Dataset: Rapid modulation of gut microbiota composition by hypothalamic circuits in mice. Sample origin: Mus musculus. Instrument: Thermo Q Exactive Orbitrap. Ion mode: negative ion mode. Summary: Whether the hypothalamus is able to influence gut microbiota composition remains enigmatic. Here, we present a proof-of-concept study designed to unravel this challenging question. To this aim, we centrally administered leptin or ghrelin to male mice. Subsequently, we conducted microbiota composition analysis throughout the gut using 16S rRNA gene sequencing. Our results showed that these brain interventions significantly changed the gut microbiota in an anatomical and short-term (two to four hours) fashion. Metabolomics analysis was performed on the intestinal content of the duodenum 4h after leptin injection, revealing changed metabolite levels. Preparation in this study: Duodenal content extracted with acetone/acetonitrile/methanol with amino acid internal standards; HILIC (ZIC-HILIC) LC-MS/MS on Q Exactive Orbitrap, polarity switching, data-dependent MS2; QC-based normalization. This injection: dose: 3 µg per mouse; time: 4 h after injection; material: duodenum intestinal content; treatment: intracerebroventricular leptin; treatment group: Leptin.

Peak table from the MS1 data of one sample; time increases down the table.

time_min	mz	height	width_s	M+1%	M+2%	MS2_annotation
12.48	61.9883	4.5e6	29	-	-
12.48	146.9671	1.5e6	38	-	-
12.48	175.0732	1.5e6	19	6	-
12.58	174.0893	6.1e6	13	-	-
12.58	131.0837	1.3e6	13	-	-
12.58	117.0206	1.1e6	71	7	-
12.58	237.0842	8.2e5	10	-	-
12.75	214.0492	2.8e7	13	5	-
12.75	282.0358	7.6e5	13	-	-
12.80	118.0523	1.1e6	116	-	-
12.91	133.0155	2.7e7	45	4	1
12.91	96.9704	4.2e6	19	-	-
12.91	112.0529	2.6e6	29	-	-
12.91	231.9318	2.1e6	58	-	-
12.91	91.0015	1.7e6	42	-	-
12.91	195.0516	1.7e6	61	6	-
12.91	245.9842	1.2e6	61	5	-
12.91	194.9471	1.0e6	16	-	-
12.91	142.9762	9.3e5	19	-	-
12.91	164.9580	8.4e5	32	-	-
12.96	205.0834	8.6e5	23	11	-
13.01	128.0366	3.4e6	71	-	-
13.23	61.9883	5.3e6	29	-	-
13.28	112.0529	2.6e6	45	-	-
13.28	146.9671	1.4e6	23	-	-
13.39	91.0043	2.1e8	16	0	-
13.39	92.0076	4.7e6	19	-	-
13.50	302.1013	4.9e7	13	10	2
13.50	242.0801	4.7e6	13	7	-	C7H17NO6P-
13.50	559.2042	2.4e6	13	-	-
13.55	386.0334	1.0e6	13	9	-
13.60	133.0155	1.6e7	32	-	-
13.66	231.9319	1.5e6	61	-	-
13.66	606.0738	8.0e5	13	21	-
13.76	128.0366	2.7e6	13	-	-
13.87	112.0529	2.3e6	26	-	-
13.92	191.0681	1.5e6	13	-	-
14.03	61.9883	5.7e6	19	-	-
14.08	146.9671	2.4e6	35	-	-
14.14	91.0043	2.2e8	58	2	1
14.14	128.0366	3.2e6	45	-	-
14.30	61.9883	5.2e6	29	-	-
14.30	135.0326	8.4e5	215	8	-	C5H3N4O-
14.41	61.9883	6.0e6	13	-	-
14.41	146.9671	2.8e6	13	-	-
14.51	112.0529	2.7e6	80	5	-
14.62	228.0648	2.2e7	16	6	1
14.62	168.0441	3.5e6	16	3	-
14.67	133.0155	1.2e7	70	-	-
14.67	89.0251	4.1e6	61	-	-
14.94	91.0044	1.9e8	13	-	-
14.99	61.9883	4.4e6	16	-	-
14.99	231.9319	1.9e6	48	-	-
15.05	91.0043	1.9e8	16	-	-
15.05	194.9282	3.1e7	10	-	-
15.05	96.9609	1.3e7	16	-	-
15.05	196.9239	2.8e6	10	-	-
15.05	216.9098	1.0e6	16	-	-
15.42	61.9883	6.2e6	51	-	-
15.47	91.0044	1.9e8	26	-	-
15.63	91.0017	1.5e6	51	-	-
15.74	187.8617	8.8e5	51	-	-
15.79	91.0044	2.0e8	19	0	1
15.79	158.9796	7.7e5	55	-	-
15.96	61.9883	6.3e6	13	-	-
15.96	146.9671	4.6e6	45	-	-
16.12	91.0044	2.0e8	39	-	-
16.17	154.0634	1.3e7	16	7	1
16.17	163.0746	4.7e6	16	-	-
16.17	217.0583	1.8e6	16	8	-
16.22	61.9882	6.1e6	19	-	-
16.44	89.0251	4.5e6	68	-	-
16.49	173.1052	5.6e6	16	6	-
16.70	91.0044	1.9e8	13	2	-
16.81	146.9671	5.7e6	26	-	-
16.92	91.0015	1.6e6	90	-	-
17.19	146.9672	7.2e6	19	-	-
17.24	91.0043	2.0e8	26	0	-
17.62	61.9883	6.1e6	13	-	-
18.05	91.0015	1.6e6	55	-	-
18.21	61.9883	6.2e6	39	-	-
18.27	91.0044	2.1e8	36	0	-
18.27	92.0077	4.8e6	116	-	-
18.27	89.0251	4.5e6	116	-	-
18.27	162.8402	1.8e6	68	-	-
18.32	61.9883	5.8e6	26	-	-
18.75	146.9672	8.2e6	94	0	-
18.86	91.0044	2.0e8	26	-	-
18.86	126.9372	1.1e6	725	-	-
18.96	91.0015	1.6e6	42	-	-
19.07	91.0043	2.0e8	32	2	1
19.07	160.8431	2.0e6	113	-	-
19.18	146.9672	8.6e6	35	-	-
19.23	89.0251	4.5e6	477	-	-
19.50	146.9671	8.7e6	19	-	-
19.50	61.9883	5.9e6	36	-	-
19.56	129.9770	8.4e5	384	-	-
19.66	91.0073	1.5e6	52	-	-
19.72	187.8619	5.5e6	103	-	-
19.72	214.8806	2.6e6	100	-	-
19.72	160.8431	2.5e6	26	-	-
19.72	216.8774	7.6e5	87	-	-
19.82	91.0015	1.5e6	42	-	-
19.93	91.0043	2.1e8	52	-	-
19.93	189.8589	3.5e6	103	-	-
20.09	61.9883	6.0e6	32	-	-
20.09	160.8431	2.6e6	74	-	-
20.58	174.9570	2.9e6	39	3	-
20.74	146.9672	9.5e6	110	-	-
21.12	91.0044	2.0e8	71	-	-
21.28	61.9883	5.8e6	96	-	-
21.33	92.0077	4.5e6	26	-	-
21.54	160.8431	2.9e6	35	-	-
21.81	91.0014	1.6e6	32	-	-
21.97	91.0044	2.0e8	38	2	-
21.97	146.9671	9.0e6	16	-	-
22.24	91.0044	1.9e8	13	2	-
22.29	160.8431	3.1e6	94	-	-
22.51	91.0043	2.0e8	39	2	-
22.51	146.9672	9.1e6	58	-	-
22.51	61.9883	5.2e6	16	-	-
22.51	190.9293	8.2e5	696	-	-
22.94	91.0043	2.0e8	35	2	-
23.21	93.0086	2.0e6	106	3	-
23.37	146.9671	9.6e6	55	-	-
23.42	91.0043	2.0e8	35	-	-
23.80	243.8993	2.7e6	68	-	-
23.80	245.8948	1.0e6	68	-	-
23.96	91.0043	1.9e8	13	-	-
24.39	91.0044	2.0e8	42	-	-
24.61	91.0016	1.4e6	77	-	-
24.87	92.0077	4.6e6	123	-	-
24.93	146.9672	9.7e6	68	-	-
24.98	61.9882	6.0e6	13	-	-
25.04	91.0044	1.9e8	42	-	-
25.52	61.9883	6.2e6	29	-	-
25.68	91.0044	1.9e8	52	-	-
25.68	216.8771	2.2e6	241	-	-
25.68	93.0086	1.8e6	90	-	-
25.68	164.8371	1.3e6	110	-	-
25.95	61.9883	7.1e6	29	-	-
25.95	128.0366	8.9e5	187	-	-
26.06	214.8806	7.1e6	251	-	-
26.06	241.8992	1.5e6	209	-	-
26.06	191.8559	1.2e6	286	-	-
26.27	91.0044	1.8e8	29	2	-
26.27	146.9672	1.2e7	64	-	-
26.32	187.8619	1.3e7	303	-	-
26.32	160.8431	4.6e6	135	-	-
26.32	129.9770	1.0e6	351	-	-
26.32	185.8665	8.9e5	286	-	-
26.49	128.0366	9.2e5	39	-	-
26.54	89.0251	2.9e6	13	-	-
26.59	91.0043	1.8e8	13	2	-
26.59	146.9671	1.2e7	29	-	-
26.70	91.0044	1.7e8	13	0	-
26.75	89.0251	2.8e6	135	-	-
26.81	189.8589	8.0e6	299	-	-
26.86	92.0077	4.0e6	54	-	-
27.18	146.9671	1.1e7	202	-	-
27.29	159.8797	1.0e6	299	-	-
27.34	91.0044	1.6e8	29	-	-
27.61	61.9883	9.0e6	22	-	-
27.61	93.0087	1.5e6	13	-	-
27.71	128.0366	9.2e5	58	-	-
27.82	257.8191	1.0e6	148	-	-
28.09	61.9883	9.8e6	26	-	-
28.09	164.8371	2.0e6	231	-	-
28.20	160.8431	6.5e6	206	-	-
28.20	162.8402	6.1e6	296	-	-
28.25	86.0001	8.3e5	103	-	-
28.31	121.9453	8.9e5	61	-	-
28.31	68.9958	8.4e5	32	-	-
28.36	61.9883	9.5e6	16	0	-
28.41	255.8220	9.7e5	129	-	-
28.63	61.9883	1.0e7	32	-	-
28.73	68.9958	9.6e5	26	-	-
28.79	80.9753	8.3e5	26	-	-
29.00	61.9883	1.0e7	35	-	-
29.11	91.0043	1.3e8	26	-	-
29.11	61.9883	9.6e6	16	-	-
29.11	80.9752	8.9e5	19	-	-
29.27	61.9883	1.0e7	19	-	-
29.27	119.9482	2.5e6	26	-	-
29.27	91.0013	8.4e5	29	-	-
29.32	86.0002	1.1e6	23	-	-
29.43	91.0044	1.1e8	38	-	-
29.43	61.9883	1.1e7	35	-	-
29.43	121.9453	9.4e5	58	-	-
29.70	86.0001	1.2e6	38	-	-
29.86	68.9958	1.1e6	51	2	-
29.86	132.9930	7.7e5	215	-	-
30.07	91.0043	8.7e7	49	0	-
30.13	133.0155	1.3e6	164	-	-
30.18	126.9372	1.3e6	219	-	-
30.40	149.9956	5.2e6	167	-	-
30.40	133.0155	1.2e6	16	-	-
30.67	86.0001	1.4e6	55	-	-
30.67	80.9752	1.1e6	55	-	-
30.67	128.9343	9.1e5	393	-	-
30.72	133.0155	1.4e6	87	-	-
30.72	132.9930	8.0e5	61	-	-
30.93	146.9672	7.5e6	52	-	-
30.93	126.9372	1.4e6	103	-	-
30.99	91.0044	8.6e7	42	-	-
30.99	68.9958	1.1e6	71	-	-
31.04	149.9956	5.5e6	61	-	-
31.04	121.9453	9.2e5	81	-	-
31.04	132.8691	7.5e5	61	-	-
31.10	93.0086	8.5e5	61	-	-
31.15	61.9883	8.5e6	26	-	-
31.31	92.0078	1.9e6	16	-	-
31.53	68.9958	1.0e6	23	-	-
31.58	121.9453	8.6e5	61	-	-
31.63	91.0043	8.4e7	26	-	-
31.63	89.0251	8.7e5	39	-	-
31.63	128.9342	8.3e5	32	-	-
31.69	146.9672	8.1e6	23	0	-
31.69	149.9956	5.5e6	19	-	-
31.69	80.9753	1.1e6	87	-	-
31.69	132.8691	8.5e5	29	-	-
32.17	61.9883	9.5e6	13	-	-
32.22	146.9671	8.4e6	23	-	-
32.22	68.9958	1.0e6	23	-	-
32.22	89.0251	9.5e5	29	-	-
32.28	61.9883	9.5e6	26	-	-
32.38	91.0044	7.7e7	16	-	-
32.38	86.0002	1.4e6	29	-	-
32.44	146.9671	8.4e6	13	-	-
32.44	149.9956	5.6e6	35	-	-
32.55	91.0043	8.2e7	16	-	-
32.55	68.9958	1.1e6	32	-	-
